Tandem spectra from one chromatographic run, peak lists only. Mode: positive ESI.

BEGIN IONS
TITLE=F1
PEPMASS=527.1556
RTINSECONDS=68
127.0548 13
136.0652 18
161.0641 14
162.0700 14
272.0609 12
347.0853 14
365.1049 15
367.0837 13
379.0621 15
527.1512 100
END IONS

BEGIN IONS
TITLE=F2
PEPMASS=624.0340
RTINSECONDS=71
331.9542 2
393.9702 3
413.9772 2
455.9887 3
475.9925 3
477.9884 6
540.0053 14
558.0151 5
622.0287 100
624.0335 3
END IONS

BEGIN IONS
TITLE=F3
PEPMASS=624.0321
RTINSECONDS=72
331.9540 2
393.9699 3
413.9765 3
455.9846 3
475.9925 3
477.9876 7
540.0051 13
558.0145 4
622.0295 100
624.0324 3
END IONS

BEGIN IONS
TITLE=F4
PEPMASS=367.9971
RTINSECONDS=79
100.9908 14
145.0187 30
163.0274 20
189.0428 37
207.0539 38
233.0707 88
251.0827 19
259.0893 16
277.0957 50
321.1220 100
END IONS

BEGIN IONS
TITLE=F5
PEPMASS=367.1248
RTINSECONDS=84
145.0169 22
163.0295 16
189.0436 42
205.0415 15
207.0548 44
233.0705 80
251.0813 30
277.0942 86
295.1050 15
321.1230 100
END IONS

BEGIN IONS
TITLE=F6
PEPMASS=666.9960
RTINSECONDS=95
185.0468 9
256.1689 9
393.9697 11
475.1504 9
505.7275 11
539.9998 18
558.0004 15
602.0065 10
622.0250 100
623.0320 18
END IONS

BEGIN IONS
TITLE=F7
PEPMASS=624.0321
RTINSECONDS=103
331.9542 2
393.9702 3
415.9710 2
455.9871 2
475.9921 3
477.9883 5
540.0045 13
558.0161 4
622.0289 100
624.0314 3
END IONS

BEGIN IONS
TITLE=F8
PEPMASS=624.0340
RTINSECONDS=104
393.9697 4
413.9768 3
415.9712 3
455.9869 4
475.9935 4
477.9885 6
540.0048 14
558.0151 5
622.0292 100
624.0330 2
END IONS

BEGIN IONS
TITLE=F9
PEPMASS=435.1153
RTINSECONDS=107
145.0174 25
189.0424 25
207.0585 16
233.0682 50
234.0712 20
251.0807 27
277.0939 45
295.1124 20
321.1210 100
322.1270 16
END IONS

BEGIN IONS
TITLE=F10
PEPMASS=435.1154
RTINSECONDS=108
145.0184 18
189.0427 36
207.0575 26
233.0692 46
234.0689 13
251.0813 25
252.0862 14
277.0965 64
321.1220 100
329.1825 12
END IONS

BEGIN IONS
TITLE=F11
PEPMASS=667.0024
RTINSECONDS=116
338.9994 7
357.2184 7
418.8517 6
448.3214 8
451.3737 6
478.7667 7
540.0053 13
602.0231 9
622.0273 100
623.0312 18
END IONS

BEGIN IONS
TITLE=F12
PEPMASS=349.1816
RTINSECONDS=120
58.9171 10
136.0618 10
165.0313 9
184.8872 10
185.0575 9
185.8832 9
189.0483 11
196.9066 11
303.1500 10
349.1830 100
END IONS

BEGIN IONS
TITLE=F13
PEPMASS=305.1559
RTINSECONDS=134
113.0857 11
123.1131 12
133.1280 20
161.0945 12
230.0483 14
238.9698 11
245.8961 15
253.8263 15
278.2328 12
305.1571 100
END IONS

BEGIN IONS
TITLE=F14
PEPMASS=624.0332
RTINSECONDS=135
331.9527 2
393.9692 5
413.9760 2
455.9872 3
475.9923 3
477.9882 6
540.0047 14
558.0155 5
622.0294 100
624.0332 3
END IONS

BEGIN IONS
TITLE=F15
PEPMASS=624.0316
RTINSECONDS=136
393.9704 3
413.9760 2
415.9698 2
455.9868 3
475.9907 3
477.9879 6
540.0052 12
558.0154 5
622.0287 100
624.0315 2
END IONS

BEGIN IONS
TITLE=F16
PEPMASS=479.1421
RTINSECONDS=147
189.0454 19
207.0532 44
233.0681 26
251.0792 18
277.0945 21
303.1002 16
321.1192 36
365.1485 100
366.1550 27
377.2296 14
END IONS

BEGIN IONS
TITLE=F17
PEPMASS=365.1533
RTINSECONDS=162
135.0224 13
140.1187 12
145.0196 16
154.0635 11
181.1014 11
189.0430 17
193.0626 11
233.0713 14
280.1162 11
365.1581 100
END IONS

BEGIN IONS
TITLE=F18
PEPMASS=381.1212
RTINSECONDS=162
160.9891 55
179.0023 43
204.0097 60
205.0150 85
222.0174 39
249.0428 100
293.0653 87
307.0822 55
337.0925 88
381.1194 78
END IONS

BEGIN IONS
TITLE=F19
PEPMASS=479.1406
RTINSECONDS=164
189.0417 15
215.0578 13
233.0668 47
251.0808 26
259.0814 11
277.0946 22
303.1084 10
321.1201 18
365.1475 100
366.1499 18
END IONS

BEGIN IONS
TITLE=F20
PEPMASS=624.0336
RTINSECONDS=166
393.9711 4
413.9766 3
415.9718 3
455.9874 3
475.9952 3
477.9871 6
540.0050 15
558.0148 5
622.0294 100
624.0336 3
END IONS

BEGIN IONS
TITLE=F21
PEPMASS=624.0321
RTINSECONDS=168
393.9698 3
413.9759 2
415.9733 3
455.9869 4
475.9930 4
477.9884 6
540.0048 14
558.0149 4
622.0291 100
624.0290 3
END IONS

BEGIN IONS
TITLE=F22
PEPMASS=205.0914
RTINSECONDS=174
100.9902 65
130.0441 13
139.0511 52
143.0005 16
145.0172 100
161.0654 53
163.0279 44
181.0382 19
183.0781 19
189.0433 50
END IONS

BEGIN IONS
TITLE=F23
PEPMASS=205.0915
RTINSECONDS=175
100.9904 32
139.0524 46
143.0027 18
145.0166 100
149.0141 16
161.0653 77
163.0264 41
181.0395 31
183.0773 53
189.0431 58
END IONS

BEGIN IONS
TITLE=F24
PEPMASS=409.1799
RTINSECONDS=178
125.0795 7
207.0542 10
230.8843 7
233.0697 7
259.0819 7
277.0978 7
323.2150 9
341.2319 8
365.1565 8
409.1846 100
END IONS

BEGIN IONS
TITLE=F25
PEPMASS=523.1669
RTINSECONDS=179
189.0424 21
213.0793 13
233.0703 27
251.0773 19
277.0957 13
293.0706 20
321.1189 16
365.1472 34
409.1719 100
410.1809 24
END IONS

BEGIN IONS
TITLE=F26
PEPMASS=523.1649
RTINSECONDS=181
189.0459 13
213.0781 11
233.0683 33
251.0811 19
277.0957 38
321.1205 11
365.1513 15
409.1729 100
410.1808 25
425.1516 15
END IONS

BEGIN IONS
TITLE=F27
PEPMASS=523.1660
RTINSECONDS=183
207.0521 8
233.0699 22
251.0798 15
259.0862 10
277.0962 24
321.1207 13
365.1485 23
409.1744 100
410.1771 15
425.1464 12
END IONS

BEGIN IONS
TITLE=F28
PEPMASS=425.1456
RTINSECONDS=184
204.0088 50
222.0169 63
248.0321 100
249.0445 34
263.0581 65
293.0708 65
336.0869 53
337.0938 35
381.1226 46
425.1462 41
END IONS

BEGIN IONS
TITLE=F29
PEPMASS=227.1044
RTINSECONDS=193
100.9914 36
126.0445 20
139.0524 25
145.0173 78
161.0642 41
163.0281 52
189.0434 100
205.0888 28
207.0544 31
227.1061 26
END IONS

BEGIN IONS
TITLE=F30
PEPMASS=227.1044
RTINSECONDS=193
100.9909 54
139.0526 57
145.0165 100
161.0638 47
163.0278 83
183.0781 20
189.0435 99
205.0924 24
207.0548 53
227.1075 24
END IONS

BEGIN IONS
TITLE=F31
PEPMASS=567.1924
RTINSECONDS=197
207.0517 9
233.0702 22
251.0827 8
277.0953 20
303.1114 9
409.1739 26
453.2003 100
454.2046 23
455.2024 7
567.1918 7
END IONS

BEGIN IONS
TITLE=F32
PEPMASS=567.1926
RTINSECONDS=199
207.0558 15
233.0723 19
251.0806 9
277.0981 17
321.1183 11
384.1177 9
409.1742 9
453.1993 100
454.1985 23
455.2065 9
END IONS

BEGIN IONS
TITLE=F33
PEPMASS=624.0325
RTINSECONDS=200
331.9550 2
393.9694 3
415.9716 2
455.9870 3
475.9933 3
477.9888 5
540.0048 14
558.0172 5
622.0291 100
624.0334 2
END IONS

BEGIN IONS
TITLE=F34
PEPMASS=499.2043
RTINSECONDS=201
189.0440 27
207.0554 21
233.0708 81
251.0767 26
277.0959 28
321.1203 23
365.1486 17
409.1740 51
453.1977 100
454.2027 21
END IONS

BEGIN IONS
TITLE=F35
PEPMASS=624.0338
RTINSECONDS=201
393.9688 5
413.9754 3
415.9721 2
455.9883 3
475.9921 4
477.9873 6
540.0060 15
558.0162 5
622.0285 100
624.0344 2
END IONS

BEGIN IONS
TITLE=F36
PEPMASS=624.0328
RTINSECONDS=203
393.9699 5
413.9757 2
415.9712 3
455.9871 3
475.9927 3
477.9878 6
540.0050 13
558.0154 6
622.0288 100
624.0323 3
END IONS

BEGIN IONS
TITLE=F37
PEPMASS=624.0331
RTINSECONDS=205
351.9586 3
393.9709 3
413.9764 3
455.9865 3
475.9931 3
477.9884 5
540.0049 13
558.0155 5
622.0295 100
624.0336 3
END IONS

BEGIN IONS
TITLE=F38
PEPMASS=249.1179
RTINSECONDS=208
100.9909 39
145.0180 100
161.0644 67
163.0275 61
183.0767 42
189.0428 75
207.0546 75
227.1042 62
233.0703 67
249.1180 38
END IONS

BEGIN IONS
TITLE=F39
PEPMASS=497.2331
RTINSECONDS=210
129.0996 5
181.1174 3
251.0725 4
285.0166 5
323.2269 4
337.2032 3
405.8189 4
453.1948 6
458.2283 4
497.2345 100
END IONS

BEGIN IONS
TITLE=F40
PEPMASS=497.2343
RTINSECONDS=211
108.0429 4
120.0853 4
136.0813 5
286.0995 4
326.9830 4
453.1955 4
473.2676 5
479.2360 4
484.7481 5
497.2349 100
END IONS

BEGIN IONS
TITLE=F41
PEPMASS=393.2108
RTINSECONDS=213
110.0687 10
149.0229 17
156.0147 9
169.0959 11
197.1440 9
249.1187 15
311.0715 14
376.9575 9
382.9576 9
393.2099 100
END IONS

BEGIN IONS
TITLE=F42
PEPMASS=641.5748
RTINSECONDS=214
129.1037 100
155.0854 37
156.0154 33
199.1073 52
216.1340 34
226.1179 35
297.1931 38
298.1837 36
315.2053 41
357.1848 32
END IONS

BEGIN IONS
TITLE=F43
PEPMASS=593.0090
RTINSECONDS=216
307.0022 100
308.0033 20
308.9988 39
310.0033 5
310.9945 3
323.1709 2
325.0091 3
340.9749 2
527.2815 2
569.2850 3
END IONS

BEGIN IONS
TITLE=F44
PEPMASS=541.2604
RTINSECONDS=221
129.1011 7
174.0138 6
235.1058 7
248.1832 5
303.1052 5
311.2292 6
358.9751 7
420.2075 6
539.2689 6
541.2595 100
END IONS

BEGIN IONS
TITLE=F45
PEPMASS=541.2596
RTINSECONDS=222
120.0833 13
129.1025 15
175.0879 11
199.1052 12
210.8749 12
304.1825 11
413.1516 11
451.1120 10
539.2649 12
541.2610 100
END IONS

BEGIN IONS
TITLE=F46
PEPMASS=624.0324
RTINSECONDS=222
393.9703 3
413.9785 2
415.9723 2
455.9840 3
475.9922 2
477.9891 5
540.0056 12
558.0154 4
622.0287 100
624.0310 2
END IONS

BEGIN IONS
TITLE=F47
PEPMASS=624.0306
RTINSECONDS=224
393.9706 4
413.9759 3
415.9718 3
455.9862 4
475.9914 4
477.9892 7
540.0042 17
558.0153 5
622.0295 100
624.0312 4
END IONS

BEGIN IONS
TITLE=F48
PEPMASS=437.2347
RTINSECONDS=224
123.1088 8
147.1072 7
175.1168 7
225.0590 9
228.1380 7
240.0805 7
263.0612 7
276.1447 7
319.1870 7
437.2338 100
END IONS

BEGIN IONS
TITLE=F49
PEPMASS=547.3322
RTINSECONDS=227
89.0597 9
129.1009 13
133.0858 100
159.0987 6
175.0961 9
177.1118 33
179.1194 8
188.1041 7
221.1398 6
313.2207 7
END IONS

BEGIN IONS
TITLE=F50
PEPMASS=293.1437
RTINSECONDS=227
145.0168 65
163.0287 74
183.0768 49
189.0431 77
207.0542 81
233.0695 96
251.0801 98
271.1316 94
277.0956 88
293.1448 100
END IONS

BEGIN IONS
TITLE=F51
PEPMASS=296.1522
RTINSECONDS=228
100.9920 36
101.0180 36
116.9958 37
137.0021 39
145.0166 99
147.0302 39
189.0447 100
207.0560 41
233.0699 72
278.1021 61
END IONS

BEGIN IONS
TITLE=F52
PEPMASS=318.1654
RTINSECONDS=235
159.0940 53
174.0741 53
175.0589 54
189.0431 82
193.0735 88
205.0844 56
209.0803 57
246.1269 60
299.2347 51
316.1567 100
END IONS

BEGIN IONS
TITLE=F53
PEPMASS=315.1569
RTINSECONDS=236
145.0177 56
161.0634 45
163.0283 62
174.0697 32
189.0417 40
233.0691 70
251.0802 49
277.0938 100
293.1445 41
315.1557 61
END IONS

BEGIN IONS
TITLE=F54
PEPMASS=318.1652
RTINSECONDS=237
100.9968 90
133.0865 74
139.1087 81
146.0204 85
151.9759 76
207.0496 85
257.0574 84
271.1468 82
310.8470 74
315.6600 100
END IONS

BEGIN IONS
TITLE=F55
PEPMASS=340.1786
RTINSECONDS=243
142.9801 54
143.0419 65
152.0543 80
174.0678 57
220.1476 62
230.8540 55
233.0652 62
255.1138 66
331.2208 60
338.1653 100
END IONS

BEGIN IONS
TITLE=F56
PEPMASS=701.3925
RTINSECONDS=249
129.1014 5
136.0697 5
155.0866 4
187.0776 3
211.1465 7
310.2151 4
436.9383 3
609.5035 4
644.0056 5
701.3931 100
END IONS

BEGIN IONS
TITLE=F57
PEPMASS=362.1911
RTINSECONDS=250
110.0936 69
120.0816 53
133.0914 59
144.0804 66
186.0025 59
277.0870 63
315.1620 62
341.2405 63
342.2350 60
362.1883 100
END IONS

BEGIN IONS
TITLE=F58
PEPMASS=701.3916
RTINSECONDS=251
120.0807 6
157.1031 4
197.1312 5
242.0896 4
284.1213 4
403.6753 4
532.1562 4
637.8163 4
644.0156 12
701.3921 100
END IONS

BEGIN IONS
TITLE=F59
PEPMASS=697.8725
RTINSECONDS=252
120.0796 45
133.0855 58
169.1344 100
183.1470 42
197.1286 51
199.1052 55
218.1529 59
297.0314 39
387.2029 40
616.0773 37
END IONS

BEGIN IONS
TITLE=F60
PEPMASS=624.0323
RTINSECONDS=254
331.9550 3
393.9702 4
455.9862 3
475.9921 4
477.9875 8
540.0047 14
541.0081 3
558.0171 5
622.0291 100
624.0340 3
END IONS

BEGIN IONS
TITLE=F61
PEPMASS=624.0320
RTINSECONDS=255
393.9710 5
413.9756 3
455.9865 3
475.9917 3
477.9878 7
540.0052 16
541.0066 3
558.0161 5
622.0287 100
624.0305 3
END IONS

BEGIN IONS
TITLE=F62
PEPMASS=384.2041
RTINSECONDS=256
144.0828 41
189.0348 36
227.0591 50
236.8666 44
255.0503 39
262.1238 43
331.2018 42
340.2485 38
382.2132 45
384.2038 100
END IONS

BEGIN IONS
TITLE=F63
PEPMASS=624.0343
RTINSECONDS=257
331.9536 2
393.9698 4
413.9772 2
455.9861 3
475.9945 4
477.9879 5
540.0051 15
558.0145 6
622.0293 100
624.0322 4
END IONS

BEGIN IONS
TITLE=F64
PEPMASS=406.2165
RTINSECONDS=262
211.1750 20
237.0837 19
244.8748 19
285.1051 19
339.2159 26
340.2337 30
341.2280 39
403.7030 19
404.2093 19
406.2171 100
END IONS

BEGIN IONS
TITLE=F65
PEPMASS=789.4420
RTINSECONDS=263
104.0531 12
129.1042 20
226.1576 18
229.1146 14
352.6794 14
375.1950 12
476.2168 13
559.0099 12
729.9359 12
789.4393 100
END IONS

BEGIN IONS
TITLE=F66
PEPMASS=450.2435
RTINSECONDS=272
133.0854 9
166.0887 5
177.1165 6
233.0722 7
277.0972 6
313.2054 6
447.2323 20
447.7434 13
448.2322 7
450.2409 100
END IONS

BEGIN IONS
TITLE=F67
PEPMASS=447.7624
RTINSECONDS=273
133.0899 87
144.0754 86
174.0701 57
177.1111 100
218.1000 83
233.0672 60
277.0944 54
293.1354 50
331.2127 54
341.2342 63
END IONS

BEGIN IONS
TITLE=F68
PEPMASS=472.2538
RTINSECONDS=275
126.0618 9
133.0861 10
144.0763 13
166.0883 14
177.1105 9
218.0986 12
419.2289 10
469.2506 40
469.7493 17
472.2589 100
END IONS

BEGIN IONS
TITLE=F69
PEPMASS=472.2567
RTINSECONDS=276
133.0872 7
152.0592 6
166.0915 13
177.1116 7
251.0769 7
277.0946 6
469.2525 12
469.7457 11
470.2442 6
472.2542 100
END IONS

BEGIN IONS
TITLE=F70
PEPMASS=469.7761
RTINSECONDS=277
133.0863 100
144.0793 48
171.0334 37
177.1119 90
188.1013 31
207.0532 32
229.0774 48
233.0664 33
251.0764 36
306.6731 34
END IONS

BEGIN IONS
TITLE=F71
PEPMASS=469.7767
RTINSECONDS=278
102.0675 50
134.0931 55
144.0765 46
177.1133 100
204.0012 58
235.1138 49
277.1020 47
293.1490 49
334.9818 50
424.0503 46
END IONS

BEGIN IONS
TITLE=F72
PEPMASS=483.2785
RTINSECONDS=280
102.0671 32
133.0870 100
134.0892 19
144.0771 33
155.1015 18
166.0905 31
177.1118 99
303.1443 24
375.1918 18
419.2162 16
END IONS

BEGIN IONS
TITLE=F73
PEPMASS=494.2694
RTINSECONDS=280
133.0865 6
166.0856 5
177.1136 8
218.0989 4
221.1349 4
240.1169 3
491.2585 7
491.7592 7
492.2626 6
494.2689 100
END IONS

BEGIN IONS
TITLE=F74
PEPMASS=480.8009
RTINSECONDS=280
102.0685 31
111.0763 14
131.0678 14
133.0849 93
144.0799 56
155.0986 23
166.0872 20
177.1135 100
221.1340 28
393.1944 15
END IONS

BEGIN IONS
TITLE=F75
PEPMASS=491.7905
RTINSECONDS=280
133.0870 100
144.0759 74
166.0901 41
177.1120 72
189.0455 22
207.0553 28
221.1389 36
240.1167 33
284.1397 22
469.2467 28
END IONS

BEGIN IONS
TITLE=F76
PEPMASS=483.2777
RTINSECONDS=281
102.0648 27
124.0818 30
129.1019 26
131.0730 32
133.0863 99
144.0786 57
177.1121 100
221.1420 53
463.2470 29
481.2586 33
END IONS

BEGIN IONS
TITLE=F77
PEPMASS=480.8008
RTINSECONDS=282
124.0802 64
133.0861 100
144.0734 67
166.0889 69
175.1012 40
177.1125 63
331.1674 37
390.4430 44
392.1888 38
479.2456 45
END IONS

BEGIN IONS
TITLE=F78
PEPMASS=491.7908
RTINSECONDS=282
133.0849 100
144.0753 52
166.0937 76
177.1122 74
196.0832 77
218.0946 64
233.0715 73
262.1337 55
313.2016 62
331.2197 53
END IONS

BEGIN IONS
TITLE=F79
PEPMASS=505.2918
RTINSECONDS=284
102.0688 22
124.0818 12
131.0716 17
133.0861 100
144.0764 49
155.1047 15
166.0898 12
177.1129 60
221.1363 16
265.1672 18
END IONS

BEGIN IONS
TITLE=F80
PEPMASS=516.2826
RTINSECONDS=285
133.0852 8
144.0789 10
166.0910 4
177.1108 9
196.0848 2
221.1370 3
513.2711 5
513.7796 8
514.7737 2
516.2833 100
END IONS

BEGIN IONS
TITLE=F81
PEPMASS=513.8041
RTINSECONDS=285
122.0623 15
124.0823 16
133.0846 100
144.0764 57
163.0305 19
166.0899 37
177.1123 66
188.1081 20
221.1363 26
277.0983 26
END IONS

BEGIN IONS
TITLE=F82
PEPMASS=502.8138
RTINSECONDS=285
102.0669 30
111.0711 14
124.0802 34
133.0860 96
144.0772 43
146.0945 14
166.0919 26
177.1116 100
221.1370 18
375.1978 17
END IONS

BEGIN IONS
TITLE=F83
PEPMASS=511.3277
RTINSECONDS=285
133.0858 77
144.0771 48
155.0981 20
166.0895 39
177.1122 100
178.1072 18
221.1394 28
233.0715 28
262.1222 25
321.1214 19
END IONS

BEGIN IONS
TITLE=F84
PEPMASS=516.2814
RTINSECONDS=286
133.0849 7
144.0770 21
166.0897 6
177.1116 4
178.1152 6
188.0990 4
221.1342 4
513.2758 7
513.7744 15
516.2814 100
END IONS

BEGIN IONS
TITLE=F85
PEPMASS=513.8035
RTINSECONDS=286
84.8907 21
133.0868 71
144.0784 41
166.0876 33
177.1118 100
188.1178 23
196.0793 26
207.0516 27
221.1406 41
491.2582 26
END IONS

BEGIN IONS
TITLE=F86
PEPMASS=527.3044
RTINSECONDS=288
102.0678 27
124.0823 17
133.0860 100
134.0925 14
144.0762 43
155.0987 14
166.0912 16
177.1131 66
188.1029 13
221.1377 22
END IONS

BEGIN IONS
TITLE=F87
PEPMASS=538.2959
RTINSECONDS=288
133.0872 4
144.0766 7
166.0893 2
177.1123 7
188.1040 2
535.2875 6
535.7876 5
536.2946 2
536.7936 2
538.2955 100
END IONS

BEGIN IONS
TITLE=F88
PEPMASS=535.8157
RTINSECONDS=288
124.0803 23
131.0716 15
133.0866 100
144.0769 63
166.0906 49
177.1130 95
188.1021 24
210.1151 14
221.1373 25
262.1272 19
END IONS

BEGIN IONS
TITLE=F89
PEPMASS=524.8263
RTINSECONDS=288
102.0676 20
124.0822 20
133.0857 100
144.0769 45
155.0997 16
166.0909 22
177.1122 69
188.1021 11
221.1399 20
265.1651 11
END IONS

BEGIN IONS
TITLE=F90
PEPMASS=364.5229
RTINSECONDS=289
139.0517 28
145.0186 47
161.0643 35
163.0266 35
174.0730 44
189.0452 33
233.0719 100
240.1106 30
251.0791 31
277.0987 48
END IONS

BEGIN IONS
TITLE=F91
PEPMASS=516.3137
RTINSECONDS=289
102.0676 43
113.0574 6
117.0877 8
124.0802 27
133.0859 100
146.0951 16
155.0990 15
159.1020 10
177.1124 38
178.1170 9
END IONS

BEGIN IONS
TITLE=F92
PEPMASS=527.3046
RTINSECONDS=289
102.0692 24
124.0800 15
133.0860 100
134.0945 11
144.0768 25
155.0986 12
166.0907 28
177.1128 62
221.1395 15
391.1965 10
END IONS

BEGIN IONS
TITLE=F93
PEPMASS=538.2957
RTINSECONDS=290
133.0856 10
144.0771 12
166.0899 2
177.1125 9
188.1022 3
513.7766 2
535.2865 8
535.7935 9
536.2836 3
538.2954 100
END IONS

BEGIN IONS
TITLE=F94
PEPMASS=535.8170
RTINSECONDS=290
133.0862 100
134.0898 15
144.0788 60
166.0901 51
167.0935 15
177.1130 62
221.1382 26
331.1700 13
437.2186 14
479.2293 14
END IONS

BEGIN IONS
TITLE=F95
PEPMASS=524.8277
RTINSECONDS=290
102.0685 21
111.0718 16
124.0803 27
129.1019 13
131.0667 13
133.0856 100
144.0763 14
166.0906 19
177.1118 57
221.1473 11
END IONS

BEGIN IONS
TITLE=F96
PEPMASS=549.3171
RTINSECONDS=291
124.0817 14
133.0863 76
144.0771 48
155.1003 16
166.0919 42
177.1122 100
178.1097 18
188.1046 22
199.0895 18
221.1385 28
END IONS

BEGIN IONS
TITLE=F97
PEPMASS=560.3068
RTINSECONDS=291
133.0865 6
144.0775 7
166.0900 5
177.1124 5
188.1040 2
210.1155 2
557.3027 6
557.8003 6
558.2991 2
560.3085 100
END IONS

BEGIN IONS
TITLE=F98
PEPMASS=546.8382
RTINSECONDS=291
102.0670 16
124.0809 17
133.0863 100
144.0775 35
155.0990 14
166.0895 20
175.0963 10
177.1122 73
178.1153 10
221.1370 23
END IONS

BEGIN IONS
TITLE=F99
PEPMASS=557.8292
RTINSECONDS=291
102.0649 14
133.0856 100
144.0773 66
166.0891 39
177.1120 90
188.1019 36
218.0992 14
221.1395 29
240.1093 13
331.1743 11
END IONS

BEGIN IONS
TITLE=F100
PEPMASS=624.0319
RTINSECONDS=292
331.9524 2
393.9702 4
415.9713 3
455.9862 4
475.9915 4
477.9898 6
540.0057 14
558.0161 4
622.0291 100
624.0331 3
END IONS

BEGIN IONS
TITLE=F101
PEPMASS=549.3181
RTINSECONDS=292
102.0687 21
124.0799 10
133.0862 100
134.0895 10
144.0771 32
155.1000 7
166.0892 14
177.1132 69
188.1021 8
221.1395 14
END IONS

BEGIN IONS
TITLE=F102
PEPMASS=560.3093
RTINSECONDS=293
133.0858 6
144.0766 5
166.0902 4
177.1128 5
188.1046 3
221.1379 3
557.2982 4
557.8032 5
558.3080 3
560.3092 100
END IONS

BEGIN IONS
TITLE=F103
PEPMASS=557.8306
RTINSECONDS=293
133.0861 100
144.0764 63
155.1000 11
166.0911 31
177.1124 61
188.1031 13
221.1402 12
277.0926 9
523.2697 11
535.2840 11
END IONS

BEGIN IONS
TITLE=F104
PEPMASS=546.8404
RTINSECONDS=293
102.0686 21
124.0801 15
133.0862 100
134.0900 10
144.0768 23
146.0947 11
155.0986 12
166.0902 13
177.1130 81
221.1383 19
END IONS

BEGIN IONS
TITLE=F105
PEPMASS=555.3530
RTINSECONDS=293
102.0686 13
133.0860 100
144.0766 37
166.0889 34
177.1118 69
188.1022 19
221.1384 21
240.1133 12
265.1706 11
535.2859 24
END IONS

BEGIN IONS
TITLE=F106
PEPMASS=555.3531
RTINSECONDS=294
102.0680 28
133.0861 100
144.0769 61
166.0901 14
177.1125 40
188.1012 17
221.1355 26
240.1147 13
277.0964 14
287.1438 12
END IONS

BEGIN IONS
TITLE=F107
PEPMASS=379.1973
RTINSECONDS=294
152.0563 36
160.0435 43
189.0444 78
196.0892 32
218.0992 40
233.0696 100
240.1139 44
251.0772 37
262.1305 36
277.0943 37
END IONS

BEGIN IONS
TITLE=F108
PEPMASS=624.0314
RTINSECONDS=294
331.9521 2
393.9705 4
413.9798 3
455.9880 3
475.9927 4
477.9899 6
540.0056 16
558.0134 5
622.0292 100
624.0325 3
END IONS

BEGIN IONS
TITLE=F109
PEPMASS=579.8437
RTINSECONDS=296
102.0665 12
133.0864 100
134.0887 11
144.0769 76
166.0904 53
177.1127 99
188.1033 26
210.1152 10
221.1373 22
265.1649 12
END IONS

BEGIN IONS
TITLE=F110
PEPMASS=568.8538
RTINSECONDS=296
102.0675 20
124.0802 14
133.0863 100
144.0769 45
155.0992 16
166.0909 14
175.0969 12
177.1134 82
188.1031 15
221.1384 23
END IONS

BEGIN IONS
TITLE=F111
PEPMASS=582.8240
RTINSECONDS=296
133.0861 11
144.0758 9
166.0904 5
177.1132 8
188.1049 3
287.1444 2
579.8168 6
580.3179 5
581.3034 3
582.8242 100
END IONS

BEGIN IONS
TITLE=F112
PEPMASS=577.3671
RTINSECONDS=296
124.0802 13
133.0864 100
144.0761 46
146.0945 11
155.0984 10
166.0897 28
177.1124 54
210.1160 10
221.1387 18
265.1617 11
END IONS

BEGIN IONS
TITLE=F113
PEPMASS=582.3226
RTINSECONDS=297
102.0680 3
133.0857 16
144.0756 6
146.0938 2
166.0907 5
177.1138 9
221.1413 3
579.3121 3
579.8195 7
582.3221 100
END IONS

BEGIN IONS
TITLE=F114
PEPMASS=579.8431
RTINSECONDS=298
102.0682 11
124.0813 24
133.0862 100
144.0774 26
146.0928 18
155.1002 19
166.0884 18
177.1125 55
178.1165 13
221.1394 11
END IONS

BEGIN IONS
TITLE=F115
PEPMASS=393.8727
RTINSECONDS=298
133.0853 83
161.0627 48
177.1119 64
189.0438 62
196.0889 50
207.0529 53
233.0684 100
251.0798 56
277.0983 74
393.8779 53
END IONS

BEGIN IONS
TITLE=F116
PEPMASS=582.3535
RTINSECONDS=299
102.0678 45
111.0726 5
117.0911 5
124.0799 19
133.0863 100
134.0893 6
146.0934 15
155.0997 11
175.0980 8
177.1123 39
END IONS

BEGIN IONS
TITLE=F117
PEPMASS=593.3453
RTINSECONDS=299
102.0674 14
124.0807 8
133.0865 100
134.0891 12
144.0767 48
155.0989 9
166.0908 27
177.1127 88
188.1036 12
221.1377 20
END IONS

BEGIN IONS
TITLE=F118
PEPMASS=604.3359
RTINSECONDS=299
133.0866 6
144.0776 5
166.0898 4
177.1124 7
188.1040 2
221.1388 3
601.3275 4
601.8282 4
602.3307 1
604.3358 100
END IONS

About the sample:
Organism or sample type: Homo sapiens
Mass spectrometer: maXis
Sample: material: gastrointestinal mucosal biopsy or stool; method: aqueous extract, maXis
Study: Human dataset
MassIVE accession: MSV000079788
